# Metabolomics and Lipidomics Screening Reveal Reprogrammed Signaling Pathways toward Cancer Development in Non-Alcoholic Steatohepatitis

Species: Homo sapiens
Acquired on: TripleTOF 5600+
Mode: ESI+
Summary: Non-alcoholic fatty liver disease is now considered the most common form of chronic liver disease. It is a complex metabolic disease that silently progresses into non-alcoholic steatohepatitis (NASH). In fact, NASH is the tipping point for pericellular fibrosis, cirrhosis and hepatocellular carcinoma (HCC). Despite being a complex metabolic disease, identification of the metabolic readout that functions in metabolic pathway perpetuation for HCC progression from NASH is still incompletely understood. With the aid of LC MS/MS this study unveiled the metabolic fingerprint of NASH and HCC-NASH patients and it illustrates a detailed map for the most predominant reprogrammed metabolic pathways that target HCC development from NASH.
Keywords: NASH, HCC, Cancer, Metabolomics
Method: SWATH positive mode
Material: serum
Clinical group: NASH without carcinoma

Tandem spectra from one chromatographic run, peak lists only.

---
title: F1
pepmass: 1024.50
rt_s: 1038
peak_mz: [518.3164,534.2901,535.2912,536.3032,558.3063,616.1780,720.3643,985.3593,1002.6030,1003.3932,1003.5591,1004.6398,1005.3267,1013.4106,1014.0681,1015.1116,1015.6324,1016.6536]
I: [23.5,100.0,36.3,22.1,20.8,17.1,18.4,18.0,23.0,28.9,19.3,26.5,28.9,18.2,24.2,18.3,20.6,20.8]

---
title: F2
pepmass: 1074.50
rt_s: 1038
peak_mz: [475.2199,518.3226,520.3285,534.2919,535.2957,982.4655,1052.8870,1053.4370,1053.5645,1053.6344,1054.6244,1056.2898,1057.8785,1060.4364,1061.6324,1063.8627,1067.3662,1070.5779]
I: [19.3,25.5,18.7,100.0,14.1,12.7,17.5,13.1,19.9,13.2,27.5,17.5,13.2,17.6,15.4,15.4,16.7,17.7]

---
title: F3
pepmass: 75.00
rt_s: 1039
peak_mz: [51.0222,53.0021,53.0406,59.0509,60.0506,60.0817,61.0324,69.0465,70.0631]
I: [5.4,11.8,6.4,100.0,10.5,6.4,12.3,18.7,4.5]

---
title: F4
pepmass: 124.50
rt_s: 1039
peak_mz: [57.0701,58.0656,59.0494,59.0727,65.0397,70.0663,72.0823,73.0657,79.0539,91.0578,107.0757,109.0101,114.0908,117.0778,118.0869,119.0885,121.0264,122.0949]
I: [9.4,69.0,41.0,31.9,19.8,9.5,10.5,11.3,9.7,8.8,9.2,8.5,8.0,11.0,100.0,6.8,19.6,7.2]

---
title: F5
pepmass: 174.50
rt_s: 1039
peak_mz: [55.0546,73.0651,102.0910,105.0713,107.0498,112.8971,117.0562,121.0292,133.0650,135.0461,135.1109,149.0239,158.0876,158.1548,162.1162,163.0399,165.0785,170.0953]
I: [12.8,12.8,17.4,13.4,16.8,14.0,12.7,14.5,13.9,50.0,15.3,54.6,23.3,100.0,17.1,23.4,15.5,27.0]

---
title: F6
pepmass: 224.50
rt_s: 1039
peak_mz: [77.0372,91.0520,93.0690,121.0607,129.0678,145.0999,149.0211,159.0651,165.0520,173.0883,177.0517,205.1564,206.1618,207.1664,217.1050,219.1728,220.1841,222.1143]
I: [19.2,21.3,20.2,26.1,24.8,19.6,100.0,23.5,38.3,22.0,24.1,54.5,23.4,26.7,25.4,24.1,35.9,19.4]

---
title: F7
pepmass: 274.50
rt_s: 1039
peak_mz: [57.0686,121.0273,149.0233,150.0261,205.0866,223.1343,256.2981]
I: [4.4,4.7,100.0,12.9,7.1,9.9,15.6]

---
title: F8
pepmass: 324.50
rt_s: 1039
peak_mz: [58.0638,91.0525,212.2370,213.2430,304.2979,305.3029,306.3052]
I: [5.6,19.3,27.1,4.1,100.0,38.4,5.6]

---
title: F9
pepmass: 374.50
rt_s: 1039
peak_mz: [85.0274,112.8937,133.0924,135.1117,149.0227,259.1839,296.2927,319.2578,327.2484,333.2788,351.1935,354.2784,363.1667,363.2784,365.2820,369.1656,371.1061,371.2295]
I: [57.1,31.3,30.4,32.9,100.0,26.0,47.3,31.1,25.8,25.4,32.5,45.7,33.9,27.1,57.0,34.1,30.5,29.2]

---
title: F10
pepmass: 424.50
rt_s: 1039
peak_mz: [105.0700,147.0783,149.0956,179.1062,397.3055,398.3082,400.3325,403.2429,405.1466,406.1449,407.1376,407.2751,408.3199,409.3231,415.3195,416.3164,419.3166,422.2970]
I: [77.5,34.7,28.6,20.9,67.9,15.3,16.6,15.0,100.0,20.3,41.4,17.5,38.3,16.9,55.7,19.5,14.9,18.2]

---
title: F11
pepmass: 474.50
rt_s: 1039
peak_mz: [184.0717,185.0742]
I: [100.0,20.2]

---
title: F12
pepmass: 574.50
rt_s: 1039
peak_mz: [104.1063,184.0730,313.2732,371.2944,496.3399,523.2128,537.2875,537.3944,552.3567,555.2783,558.2971,559.3053,563.3311,568.3372,569.3279,570.3558,571.3585,572.3643]
I: [8.6,34.9,15.1,8.4,8.8,9.0,7.6,7.8,11.1,14.8,33.1,13.2,14.3,14.2,7.7,100.0,39.4,7.7]

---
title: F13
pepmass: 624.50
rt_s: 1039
peak_mz: [355.0711,534.2934,603.3038,605.3275,608.3134,609.3099,610.1844,611.1852,612.1835,614.1848,615.4348,616.1792,616.4377,617.1815,619.3766,619.4728,620.3916,621.3726]
I: [38.1,44.1,17.8,17.8,88.4,28.9,74.9,51.5,35.2,21.1,45.8,100.0,17.6,44.8,47.1,29.6,19.6,21.2]

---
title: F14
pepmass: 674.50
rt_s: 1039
peak_mz: [221.0826,227.1989,341.0163,429.0885,430.0854,534.2912,535.2885,616.1708,617.1839,652.4233,654.1309,657.3451,661.2757,662.4032,663.3030,663.4026,664.3987,669.4609]
I: [17.7,40.7,18.5,44.5,20.3,68.1,22.6,100.0,30.7,25.5,21.2,25.0,30.1,18.1,18.1,76.6,30.2,22.0]

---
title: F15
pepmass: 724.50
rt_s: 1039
peak_mz: [184.0708,227.1975,304.2972,518.3268,534.2878,535.2896,701.3785,703.2535,704.5444,705.4587,706.5952,707.4250,708.4266,710.4288,719.4677,719.9571,721.3314,722.3752]
I: [77.3,29.4,26.3,32.6,52.4,31.2,46.1,25.2,28.5,26.3,29.5,100.0,64.3,34.9,27.8,38.5,38.2,25.7]

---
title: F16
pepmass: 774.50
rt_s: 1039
peak_mz: [184.0724,185.0748,534.2944,535.2969,737.4603,751.4555,753.4647,754.4664,758.2216,758.5665,759.2181,759.5680,760.5756,761.5746,767.4453]
I: [62.6,6.0,6.2,4.4,5.2,5.0,4.9,4.9,5.3,100.0,6.0,48.8,30.3,13.8,4.7]

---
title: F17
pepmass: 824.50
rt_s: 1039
peak_mz: [184.0741,475.2196,518.3253,519.3307,534.2976,535.2980,761.4678,806.5701,809.5815,810.6102,811.5986,812.4067,815.3989,818.3365,818.5034,820.4907,820.5282,821.5281]
I: [71.7,39.4,49.3,35.4,100.0,47.6,44.3,91.5,43.0,68.6,34.2,34.1,56.9,42.8,44.6,37.5,98.0,82.2]

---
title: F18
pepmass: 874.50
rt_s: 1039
peak_mz: [304.3179,518.3222,534.2912,535.2998,600.4584,616.1860,617.1849,627.5518,796.5385,853.4416,858.5837,859.3955,862.3055,862.5377,866.5112,867.4601,869.4725,872.5621]
I: [13.1,32.0,100.0,24.2,13.2,14.2,36.6,14.3,19.3,27.3,38.9,24.3,14.7,16.8,13.8,16.9,25.5,14.8]

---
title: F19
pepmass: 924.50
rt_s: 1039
peak_mz: [518.3194,534.2936,535.2948,584.3093,694.3657,748.3331,901.4748,905.4954,907.1548,907.4275,908.2586,910.2769,916.5127,917.4073,918.7891,920.5670,922.0454,922.6049]
I: [20.0,100.0,30.4,18.7,25.7,25.9,34.1,30.4,18.1,24.3,20.2,18.1,26.3,23.4,28.3,17.3,21.4,20.4]

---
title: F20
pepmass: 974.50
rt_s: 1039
peak_mz: [468.5586,518.3173,534.2889,535.2960,694.3350,708.3554,860.2194,919.6087,952.3608,952.5993,962.6296,964.0633,964.5558,966.1611,966.3622,967.5391,970.5724,972.6413]
I: [19.5,38.1,100.0,24.8,15.8,16.0,15.7,18.1,16.4,24.7,16.5,29.0,20.7,24.8,18.6,18.6,14.5,20.7]

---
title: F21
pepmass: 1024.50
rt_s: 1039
peak_mz: [518.3108,519.3019,534.2930,535.3104,616.1629,617.1904,985.3884,1001.1132,1003.3859,1004.6014,1005.4073,1005.5705,1007.5488,1017.4907,1018.5430,1018.7143,1021.4944,1021.7590]
I: [14.7,14.1,100.0,21.9,17.5,18.3,15.7,12.9,26.0,13.0,14.0,14.8,13.0,13.0,13.0,16.8,20.5,11.2]

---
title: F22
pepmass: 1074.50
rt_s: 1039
peak_mz: [518.3339,519.3184,534.2977,535.3087,980.1263,1052.0486,1056.5790,1057.8739,1058.0317,1060.0062,1060.8026,1061.4087,1064.4523,1066.6189,1068.6677,1069.4342,1069.5358,1070.7144]
I: [32.4,14.2,100.0,59.9,36.0,20.1,14.4,14.4,33.3,23.0,34.8,20.4,26.0,14.4,14.5,14.5,14.5,32.0]

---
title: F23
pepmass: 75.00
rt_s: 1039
peak_mz: [53.0032,53.0407,59.0505,60.0516,60.0819,61.0390,69.0454,70.0656]
I: [13.4,7.6,100.0,9.8,5.1,24.9,20.8,5.9]

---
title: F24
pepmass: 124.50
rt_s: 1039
peak_mz: [55.0545,58.0650,59.0485,59.0726,65.0380,72.0797,73.0640,77.0379,91.0529,93.0548,108.0778,114.0908,117.0673,118.0870,119.0882,120.0797,121.0289,122.0960]
I: [7.8,55.0,28.6,14.7,22.8,6.6,11.8,7.3,6.2,8.1,7.9,9.8,8.4,100.0,13.2,5.9,14.2,7.4]

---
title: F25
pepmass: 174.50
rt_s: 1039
peak_mz: [91.0509,93.0647,105.0688,107.0492,115.0494,117.0596,121.0266,131.0792,133.0680,135.0442,135.1059,149.0223,152.1404,158.0911,158.1537,162.1121,163.0387,170.0918]
I: [20.6,16.3,18.9,29.3,18.6,16.5,19.7,18.1,18.8,64.3,20.1,85.5,18.1,24.7,100.0,21.4,22.2,25.4]

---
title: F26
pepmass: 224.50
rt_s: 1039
peak_mz: [77.0392,91.0533,93.0696,119.0835,129.0666,145.1017,149.0224,159.0627,165.0533,177.0549,205.1552,206.1607,207.1682,214.2505,217.1038,219.1744,220.1815,222.1117]
I: [19.7,26.9,17.9,15.2,16.2,18.8,100.0,31.0,21.4,20.4,58.6,18.1,21.0,16.1,20.5,25.1,20.7,22.8]

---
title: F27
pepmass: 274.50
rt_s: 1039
peak_mz: [149.0242,150.0272,205.0861,223.1338,256.3008,270.2824]
I: [100.0,9.4,9.1,10.8,18.0,4.9]

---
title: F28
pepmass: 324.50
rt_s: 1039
peak_mz: [58.0659,91.0550,212.2385,213.2433,304.3009,305.3047,306.3076]
I: [4.9,17.4,29.4,4.2,100.0,36.6,5.5]

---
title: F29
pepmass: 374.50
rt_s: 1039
peak_mz: [85.0274,135.1076,147.1170,149.0219,159.1156,173.1323,296.2948,327.2537,337.2505,339.2364,349.2717,351.2041,359.2203,363.2952,364.2809,365.2895,367.1958,371.1099]
I: [50.0,32.2,30.0,100.0,24.4,24.8,56.3,31.1,25.5,25.4,24.4,37.0,37.2,35.0,25.4,32.0,41.7,32.3]

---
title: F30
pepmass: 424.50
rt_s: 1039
peak_mz: [105.0685,121.0632,147.0778,149.0953,159.1166,179.1068,185.1159,393.2926,397.3055,398.3093,403.2421,405.1459,406.1501,407.1382,408.1436,408.3239,415.2434,415.3147]
I: [76.1,16.0,22.2,14.6,14.8,13.9,13.0,12.8,63.4,17.8,17.3,100.0,22.9,30.7,14.9,37.4,16.0,50.0]

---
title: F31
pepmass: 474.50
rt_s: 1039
peak_mz: [184.0719,185.0756]
I: [100.0,10.8]

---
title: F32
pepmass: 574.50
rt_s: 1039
peak_mz: [184.0733,313.2751,371.2999,525.2386,552.3419,553.3367,554.4185,555.2840,558.2964,559.3073,559.4745,562.3251,563.3403,568.3410,569.3332,570.3587,571.3592,572.3643]
I: [25.9,17.2,8.5,9.5,13.0,8.9,7.7,11.6,34.5,11.6,14.2,10.7,9.2,11.4,8.4,100.0,39.5,11.6]

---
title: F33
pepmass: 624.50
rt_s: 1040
peak_mz: [355.0721,356.0682,534.3005,605.3268,608.3134,609.3116,610.1851,611.1933,612.1838,614.1862,615.4416,616.1767,616.4430,617.1831,617.4592,619.3859,619.4723,620.3737]
I: [52.9,27.0,35.9,26.4,66.2,18.5,97.6,50.8,44.6,23.7,19.3,100.0,32.1,50.2,19.6,42.5,32.8,23.2]

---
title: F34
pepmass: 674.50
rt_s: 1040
peak_mz: [227.2011,341.0171,355.0661,429.0878,534.2966,535.2932,616.1707,617.1780,651.3903,653.4188,654.1378,656.3685,661.2818,661.3690,663.4092,664.4005,665.4305,666.4651]
I: [53.9,26.6,28.4,51.7,88.5,31.7,90.6,31.4,26.7,26.9,35.9,26.0,38.8,27.1,100.0,35.1,29.1,25.2]

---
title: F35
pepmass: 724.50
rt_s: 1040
peak_mz: [184.0734,415.2589,518.3154,534.3002,701.1632,701.3522,704.5748,706.5124,707.4264,708.4456,709.4487,711.4315,712.3627,714.5093,715.5138,717.3223,718.3783,719.4597]
I: [85.2,38.8,43.3,100.0,53.9,37.0,60.8,43.7,89.7,69.4,40.8,57.5,52.6,40.5,47.6,37.3,40.6,71.6]

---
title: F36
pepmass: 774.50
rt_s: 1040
peak_mz: [184.0744,534.2978,737.4460,751.4481,752.4902,753.4719,754.4863,758.2267,758.5696,759.2189,759.5788,760.5859,761.3774,761.5928,768.4879,770.5268]
I: [52.9,4.9,4.5,5.6,4.8,5.7,5.0,6.9,100.0,8.6,52.1,31.5,5.6,14.8,5.3,4.1]

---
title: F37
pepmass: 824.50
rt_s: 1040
peak_mz: [184.0743,518.3279,534.2980,535.3040,761.4538,806.5765,807.5566,808.5016,808.5937,809.5797,810.5895,811.6298,817.4560,818.3760,818.4763,820.5176,821.5369,822.5505]
I: [54.9,39.8,70.1,34.1,22.8,94.3,61.0,27.9,47.2,23.5,39.3,39.3,37.8,45.7,27.2,100.0,58.2,28.2]

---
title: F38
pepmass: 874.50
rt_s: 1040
peak_mz: [387.1043,518.3284,534.2869,535.2950,536.2945,600.4739,648.4741,662.4265,771.4535,850.5979,854.5025,856.2909,856.4355,856.5480,860.6342,869.4271,870.4280,871.4899]
I: [23.7,26.5,100.0,28.0,19.7,25.2,24.9,24.2,22.2,44.3,26.0,20.8,21.1,20.8,24.9,26.3,26.2,19.8]

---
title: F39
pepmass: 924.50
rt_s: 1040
peak_mz: [518.3225,534.2925,535.2966,696.3708,752.3079,852.2665,864.2335,902.9323,905.4392,905.5949,906.2378,907.9082,909.5566,916.3852,917.5359,918.4703,921.4968,922.4021]
I: [25.8,100.0,19.0,24.7,23.4,17.1,20.5,17.6,27.0,18.7,29.3,18.7,34.0,18.8,21.2,28.2,21.2,21.4]

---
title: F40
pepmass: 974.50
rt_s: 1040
peak_mz: [518.3266,534.2924,535.2966,536.3019,676.3875,886.2291,914.1570,952.5255,953.0804,953.5688,954.6201,957.5242,959.4615,960.4250,961.5503,962.1686,964.1036,965.5633]
I: [25.4,100.0,21.6,19.5,18.8,16.0,14.5,22.3,16.7,14.0,14.8,13.0,20.4,16.8,14.8,23.3,25.2,33.5]

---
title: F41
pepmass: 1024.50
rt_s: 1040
peak_mz: [518.3258,534.2886,535.3016,584.3273,980.1124,1001.0778,1002.4276,1003.1431,1003.3600,1004.3854,1006.0346,1006.6045,1014.6840,1017.1873,1017.4755,1018.5769,1020.3882,1021.0018]
I: [21.2,100.0,19.2,14.2,17.2,15.2,16.4,16.4,28.3,15.2,15.2,13.1,16.5,17.5,13.1,19.7,13.3,13.3]

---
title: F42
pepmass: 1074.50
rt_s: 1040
peak_mz: [496.3439,519.3278,534.3011,535.3044,536.2878,1016.1111,1052.0974,1053.5106,1056.8273,1060.1261,1062.6382,1063.8630,1067.4589,1068.5560,1069.4991,1070.5062,1070.9020,1072.6234]
I: [14.3,23.4,100.0,42.3,21.2,30.7,31.3,13.9,13.9,14.0,26.4,14.0,14.0,19.3,14.0,24.5,21.0,14.0]

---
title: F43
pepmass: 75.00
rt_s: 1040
peak_mz: [53.0030,56.0513,58.0647,58.8728,59.0501,60.0540,61.0289,65.0388,67.0530,69.0459,72.0835]
I: [13.0,5.3,4.7,5.6,100.0,8.2,8.8,6.5,4.2,25.0,8.0]

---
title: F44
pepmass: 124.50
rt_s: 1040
peak_mz: [58.0647,59.0488,59.0727,65.0374,72.0801,73.0645,77.0368,81.0661,91.0532,93.0368,109.0809,114.0943,115.0477,117.0814,118.0852,119.0891,121.0271,122.0942]
I: [55.7,37.3,16.7,7.8,8.7,15.8,7.2,13.0,11.1,6.9,8.9,8.4,9.2,10.9,100.0,14.5,25.7,16.3]

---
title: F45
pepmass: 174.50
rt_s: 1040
peak_mz: [57.0708,65.0402,77.0392,79.0548,91.0561,105.0713,107.0518,115.0556,116.0517,121.0294,128.0602,130.0676,135.0459,145.0774,149.0238,150.0281,158.1541,171.1149]
I: [16.1,20.6,22.2,21.6,20.7,25.5,42.3,18.4,15.3,16.3,16.1,14.8,51.7,24.9,50.7,15.9,100.0,18.4]

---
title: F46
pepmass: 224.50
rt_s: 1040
peak_mz: [57.0705,73.0652,77.0400,91.0554,93.0708,133.1002,145.1052,149.0243,149.0609,159.0664,165.0582,173.0871,177.0543,205.1606,207.1576,217.1085,219.1891,220.1846]
I: [18.1,16.8,26.0,37.6,24.6,17.4,18.6,100.0,21.3,35.4,23.0,17.1,33.6,54.3,16.4,15.6,22.9,34.4]

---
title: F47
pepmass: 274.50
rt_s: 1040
peak_mz: [149.0243,150.0281,205.0884,223.1353,256.3011,270.3033]
I: [100.0,10.3,7.6,5.9,15.9,5.6]

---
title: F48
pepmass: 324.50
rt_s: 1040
peak_mz: [58.0645,91.0532,212.2364,213.2397,304.2980,305.3034,306.3063]
I: [4.4,15.9,24.0,4.2,100.0,38.4,5.0]

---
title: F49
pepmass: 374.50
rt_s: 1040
peak_mz: [85.0270,105.0670,129.0541,149.0224,296.2928,297.2974,319.2346,333.2735,351.2007,355.0638,355.2413,359.2037,365.2890,366.2923,367.1885,367.2435,369.1689,371.3038]
I: [26.0,22.1,24.1,53.0,100.0,23.0,26.8,21.9,48.8,21.1,25.4,30.9,27.8,29.7,24.0,29.4,27.9,25.1]

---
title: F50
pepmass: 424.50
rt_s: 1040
peak_mz: [105.0700,121.0653,147.0789,149.0964,159.1158,179.1050,355.2587,391.3134,397.3086,398.3154,405.1480,406.1526,407.1399,408.3120,409.2891,411.2784,415.3177,416.3292]
I: [97.2,20.9,19.9,19.8,16.0,16.4,14.7,14.2,82.4,28.4,100.0,30.2,59.7,28.8,28.5,14.3,72.9,24.7]

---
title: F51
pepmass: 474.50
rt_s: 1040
peak_mz: [184.0738,185.0776]
I: [100.0,9.0]

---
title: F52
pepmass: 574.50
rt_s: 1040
peak_mz: [184.0728,313.2744,371.2925,496.3347,552.3452,553.3151,555.2903,556.2978,558.2971,559.2887,559.4623,561.3106,563.3186,568.3254,569.3337,570.3517,571.3561,572.3591]
I: [21.9,17.2,9.7,9.0,8.3,7.9,13.7,7.7,28.9,8.6,6.8,7.0,6.8,14.5,8.8,100.0,37.9,10.8]

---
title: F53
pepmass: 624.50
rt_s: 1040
peak_mz: [355.0670,356.0693,363.2885,534.2898,605.3461,608.3033,609.3101,610.1832,611.1794,612.1800,614.1879,615.4305,616.1723,617.1761,617.4490,619.3771,619.4785,622.3704]
I: [50.9,18.7,19.7,41.7,20.8,68.3,38.6,96.0,49.6,40.2,30.8,40.4,100.0,40.0,24.5,53.1,31.6,15.9]

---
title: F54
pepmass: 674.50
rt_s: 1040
peak_mz: [227.2001,341.0179,355.0716,429.0845,430.0928,534.2923,535.3077,616.1756,617.1715,654.1398,661.1707,663.4001,663.4375,664.4089,665.4046,667.4185,671.3261,672.1565]
I: [51.4,25.0,30.7,36.8,33.9,53.3,27.9,100.0,41.5,34.4,24.6,80.1,30.2,39.4,45.6,24.6,25.9,25.5]

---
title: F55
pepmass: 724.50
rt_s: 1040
peak_mz: [184.0758,227.2012,534.3010,704.3846,705.1721,705.4200,707.4446,708.4343,710.4472,710.9632,711.3794,713.3472,714.5212,715.3586,717.3785,718.4561,719.4848,722.4291]
I: [92.6,54.9,63.8,43.0,77.9,39.9,100.0,84.9,50.0,50.1,51.8,53.2,46.8,40.2,48.7,80.5,58.8,52.1]

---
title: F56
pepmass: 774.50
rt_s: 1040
peak_mz: [184.0741,737.4529,753.4839,755.4391,756.5482,757.5775,758.2221,758.5694,759.2150,759.5769,760.2462,760.5811,761.2158,761.5865,763.5004,766.4454,767.4848,768.4998]
I: [37.8,5.1,7.9,4.4,5.1,4.6,12.6,100.0,6.1,55.5,6.5,43.8,6.0,18.9,4.7,6.1,4.7,4.5]

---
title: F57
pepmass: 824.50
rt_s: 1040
peak_mz: [184.0742,534.2913,535.3020,761.4635,804.5504,806.5623,807.5562,808.5803,809.5865,810.5787,811.6097,812.6218,813.4927,818.3607,819.4995,820.5239,821.5318,822.5350]
I: [45.3,40.0,21.0,20.3,25.1,62.1,27.3,33.3,20.4,46.4,19.8,19.4,20.5,31.8,19.4,100.0,75.4,23.8]

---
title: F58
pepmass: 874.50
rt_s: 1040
peak_mz: [518.3242,534.2946,535.2953,584.3105,618.4593,808.3428,850.5770,852.5428,854.5242,856.4720,860.4035,861.4886,863.6085,867.5025,870.5136,871.4893,872.3998,872.5088]
I: [27.9,100.0,27.5,19.4,26.4,19.1,19.7,24.5,19.7,21.0,19.7,24.9,27.3,23.7,33.6,42.6,19.9,25.0]

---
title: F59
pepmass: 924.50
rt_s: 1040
peak_mz: [518.3233,534.2982,535.3016,608.3198,627.5031,660.4041,690.3849,694.4028,710.3456,740.3976,768.2640,884.2192,901.5409,905.9816,906.2476,914.5285,917.3365,922.0078]
I: [61.2,100.0,41.6,56.2,44.7,43.8,63.7,42.7,43.4,46.5,70.1,74.9,44.0,58.8,43.8,44.0,39.1,88.7]

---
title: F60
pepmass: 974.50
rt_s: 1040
peak_mz: [518.3154,519.3140,534.2958,535.3079,586.2953,884.2282,898.2335,918.1707,920.1916,951.4375,958.1750,959.5982,960.1371,964.3925,964.9934,965.5049,971.1886,971.5464]
I: [51.0,24.5,100.0,29.6,22.4,24.1,15.0,17.5,16.2,16.6,38.4,23.7,15.5,19.0,16.6,26.3,14.4,16.7]

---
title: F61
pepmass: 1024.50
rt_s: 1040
peak_mz: [387.1024,518.3222,534.2951,535.3021,536.2971,608.2992,694.4343,960.1309,985.4277,1003.2954,1003.3757,1003.5502,1004.3672,1010.5797,1013.1827,1019.4519,1021.6014,1022.4553]
I: [23.4,24.9,100.0,27.6,36.4,27.0,22.4,20.5,26.8,19.6,24.0,21.0,34.6,24.0,24.1,48.8,22.9,18.3]

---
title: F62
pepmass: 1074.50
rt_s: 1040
peak_mz: [518.3410,534.2959,535.3127,1053.2815,1054.2998,1054.7716,1056.2266,1056.9758,1060.6237,1063.5820,1065.5449,1066.0151,1067.4985,1067.7063,1068.4834,1070.7137,1071.2693,1071.9575]
I: [24.9,100.0,25.3,28.3,37.5,24.8,48.2,37.5,24.8,24.9,21.3,28.5,23.2,37.7,35.6,73.4,48.5,35.7]

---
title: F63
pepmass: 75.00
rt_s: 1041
peak_mz: [53.0012,56.0503,59.0490,60.0455,61.0406,69.0432,70.0652]
I: [19.6,4.0,100.0,10.7,8.4,21.3,10.9]

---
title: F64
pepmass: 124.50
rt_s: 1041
peak_mz: [58.0643,59.0485,59.0705,65.0370,67.0526,70.0654,72.0802,73.0642,77.0369,91.0522,100.0755,103.0541,107.0717,108.0812,109.0128,118.0872,121.0282,122.0978]
I: [62.3,39.6,32.1,20.9,7.4,8.9,51.2,14.1,7.0,11.8,9.3,7.1,8.6,9.0,6.6,100.0,18.7,12.1]

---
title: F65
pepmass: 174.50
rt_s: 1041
peak_mz: [91.0558,105.0703,107.0517,112.8964,115.0476,117.0696,133.0678,135.0447,143.0778,149.0259,157.0867,158.0997,158.1547,159.1615,162.1154,163.0435,163.1287,169.0827]
I: [21.1,21.0,18.8,20.6,17.7,16.7,21.6,48.8,24.6,68.0,20.2,18.7,100.0,18.7,17.4,23.3,21.0,19.4]

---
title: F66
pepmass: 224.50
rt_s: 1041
peak_mz: [73.0637,91.0544,93.0725,119.0875,129.0709,135.0425,141.0012,147.0755,149.0224,158.0268,159.0659,165.0572,205.1567,207.1664,217.1063,219.1797,220.1870,222.1172]
I: [21.8,23.9,35.0,20.6,21.9,20.7,19.3,21.5,100.0,19.9,25.8,26.2,83.6,19.0,42.9,24.6,23.0,29.8]

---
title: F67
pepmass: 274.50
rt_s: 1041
peak_mz: [149.0246,150.0284,205.0871,223.1308,256.3008]
I: [100.0,11.2,7.1,4.8,17.2]

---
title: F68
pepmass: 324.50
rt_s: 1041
peak_mz: [58.0647,91.0531,212.2369,213.2393,304.2997,305.3026,306.3083]
I: [6.4,18.7,23.2,5.4,100.0,39.3,4.1]

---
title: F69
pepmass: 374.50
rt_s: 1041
peak_mz: [85.0288,105.0711,133.0985,145.1031,149.0243,159.1179,296.2959,297.2977,333.2787,351.2086,352.2307,355.2424,365.1634,365.2816,367.1873,367.2502,369.1738,372.3250]
I: [28.3,31.5,22.6,21.1,51.2,29.5,100.0,33.5,20.1,52.5,31.6,19.7,32.8,23.1,42.7,25.8,32.5,23.7]

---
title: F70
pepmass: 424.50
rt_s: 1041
peak_mz: [105.0706,121.0662,147.0803,159.1183,185.1220,297.3011,355.2617,397.3127,398.3121,401.3275,405.1481,406.1505,407.1438,407.2598,408.3269,409.2727,415.3227,416.3297]
I: [100.0,19.9,16.0,19.9,13.3,11.9,15.3,95.3,27.8,14.1,92.9,32.6,44.5,12.4,19.5,19.9,68.9,23.2]

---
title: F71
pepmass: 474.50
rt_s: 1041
peak_mz: [125.0011,184.0746,185.0783,341.0227]
I: [5.1,100.0,15.6,4.5]

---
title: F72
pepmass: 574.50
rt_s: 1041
peak_mz: [104.1064,184.0734,313.2696,537.2779,552.3389,555.2195,555.2902,558.2917,559.2925,559.4700,561.4818,562.3237,563.3246,568.3256,569.3145,570.3550,571.3577,572.3583]
I: [7.3,22.6,14.0,8.3,9.0,7.8,8.4,27.0,12.6,8.7,8.1,7.1,8.6,8.4,12.3,100.0,52.9,17.1]

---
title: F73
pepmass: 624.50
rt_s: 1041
peak_mz: [221.0838,355.0690,356.0744,534.2986,557.1656,608.3122,609.3209,610.1848,611.1856,612.1808,613.1835,615.4343,616.1755,617.1775,617.4584,619.3824,619.4802,620.3724]
I: [18.6,52.3,23.6,16.8,13.1,65.3,24.2,100.0,66.9,39.2,18.7,27.3,88.9,52.6,19.4,36.9,16.1,13.2]

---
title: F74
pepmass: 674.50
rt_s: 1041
peak_mz: [227.2013,355.0722,429.0910,534.2983,608.3265,616.1779,617.1806,653.4288,654.1413,655.3888,657.3309,658.3610,661.3082,662.2882,663.4094,664.4204,666.4354,671.3196]
I: [62.1,28.6,55.0,44.6,27.0,100.0,68.6,37.9,40.5,29.8,35.1,30.0,32.7,26.5,69.1,44.4,27.6,25.9]
